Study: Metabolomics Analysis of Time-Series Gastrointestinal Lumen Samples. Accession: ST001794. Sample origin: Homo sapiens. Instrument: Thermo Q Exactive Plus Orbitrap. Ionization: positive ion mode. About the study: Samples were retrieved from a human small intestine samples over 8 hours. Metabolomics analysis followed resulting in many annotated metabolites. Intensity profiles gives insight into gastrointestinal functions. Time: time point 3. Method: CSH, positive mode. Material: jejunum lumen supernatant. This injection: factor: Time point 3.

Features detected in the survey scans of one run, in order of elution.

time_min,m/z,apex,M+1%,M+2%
8.57,196.1621,1.2e5,-,-
8.58,135.1021,6.7e5,13,-
8.58,198.1967,1.2e5,-,-
8.58,414.8700,1.1e5,-,-
8.60,214.0347,6.7e5,-,-
8.60,980.2821,2.5e5,77,70
8.60,984.2783,1.1e5,-,-
8.61,214.9574,2.1e5,-,-
8.61,213.2287,2.1e5,-,-
8.61,198.1967,1.4e5,-,-
8.61,214.1450,5.4e5,-,-
8.61,674.6443,1.6e5,-,-
8.64,214.1483,7.4e5,-,-
8.64,546.8329,1.1e5,-,-
8.65,214.1061,5.0e5,-,-
8.65,228.2333,1.0e5,-,-
8.66,214.0362,5.0e5,-,-
8.66,180.1602,1.3e5,-,-
8.66,140.9976,1.1e5,-,-
8.67,214.0645,1.4e5,-,-
8.68,214.0676,1.8e5,-,-
8.68,239.1495,1.1e5,-,-
8.70,159.0272,1.5e5,-,-
8.70,214.0328,7.4e5,-,-
8.70,214.0610,1.4e5,-,-
8.70,213.1918,1.0e5,-,-
8.71,196.1803,1.5e5,-,-
8.71,155.1548,1.1e5,-,-
8.72,142.9967,2.9e5,-,-
8.72,397.3804,1.4e5,-,-
8.73,131.1634,8.0e5,-,-
8.73,158.1910,1.9e5,-,-
8.73,469.3306,1.6e5,-,-
8.74,196.1619,1.3e5,-,-
8.75,431.2396,1.1e5,-,-
8.76,209.2020,1.4e5,-,-
8.78,198.1775,2.8e5,-,-
8.78,398.8991,1.5e5,-,-
8.78,449.1555,1.1e5,-,-
8.79,214.1457,6.8e5,-,-
8.80,214.0679,2.4e5,-,-
8.83,233.1228,1.0e5,-,-
8.84,186.0450,1.1e5,-,-
8.85,702.8665,1.1e5,-,-
8.86,321.2608,1.1e5,-,-
8.86,215.1058,1.1e5,-,-
8.88,180.1602,1.2e5,-,-
8.89,140.9977,1.4e5,-,-
8.89,160.0150,9.9e4,-,-
8.89,214.1061,4.1e5,-,-
8.90,122.0969,1.2e5,-,-
8.91,922.3137,1.1e5,-,-
8.92,139.1235,7.1e5,-,-
8.93,214.0551,1.1e5,-,-
8.93,399.3961,1.0e5,-,-
8.93,397.3803,1.2e5,-,-
8.93,291.2440,1.2e5,-,-
8.93,158.0199,1.2e5,-,-
8.94,352.2474,1.4e5,-,-
8.96,159.0272,1.4e5,-,-
8.97,236.1685,1.6e5,-,-
8.97,140.9976,1.2e5,-,-
8.98,213.2289,2.0e5,-,-
8.98,534.8744,2.0e5,-,-
8.98,339.3464,1.3e5,-,-
8.98,626.3508,1.4e5,-,-
8.99,196.1809,1.7e5,-,-
8.99,354.8958,1.5e5,-,-
8.99,198.1964,1.3e5,-,-
8.99,228.2336,1.0e5,-,-
9.00,214.1497,6.9e5,12,-
9.00,124.0874,1.1e5,-,-
9.01,534.5316,1.5e5,-,-
9.01,140.9969,1.1e5,-,-
9.01,178.1234,1.1e5,-,-
9.02,214.0355,7.0e5,12,-
9.02,125.1078,5.2e5,-,-
9.02,700.6602,1.1e5,-,-
9.02,142.1596,1.0e5,-,-
9.03,533.5287,3.3e5,-,-
9.03,214.0643,2.0e5,-,-
9.03,913.7493,1.3e5,-,-
9.03,1056.3006,1.1e5,-,-
9.03,336.2313,1.0e5,-,-
9.04,352.2474,1.3e5,-,-
9.05,214.0302,5.1e5,-,-
9.05,624.8517,1.1e5,-,-
9.06,198.9575,1.1e5,-,-
9.07,164.1369,1.1e5,-,-
9.08,214.0330,7.0e5,13,-
9.08,281.2682,1.5e5,-,-
9.08,198.1963,1.3e5,-,-
9.09,125.1078,4.9e5,-,-
9.09,215.1058,1.3e5,-,-
9.09,158.0353,1.3e5,-,-
9.09,241.2230,1.1e5,-,-
9.09,196.1193,1.1e5,-,-
9.11,892.7603,1.1e5,42,-
9.13,214.0642,1.2e5,-,-
9.14,196.2209,1.0e5,-,-
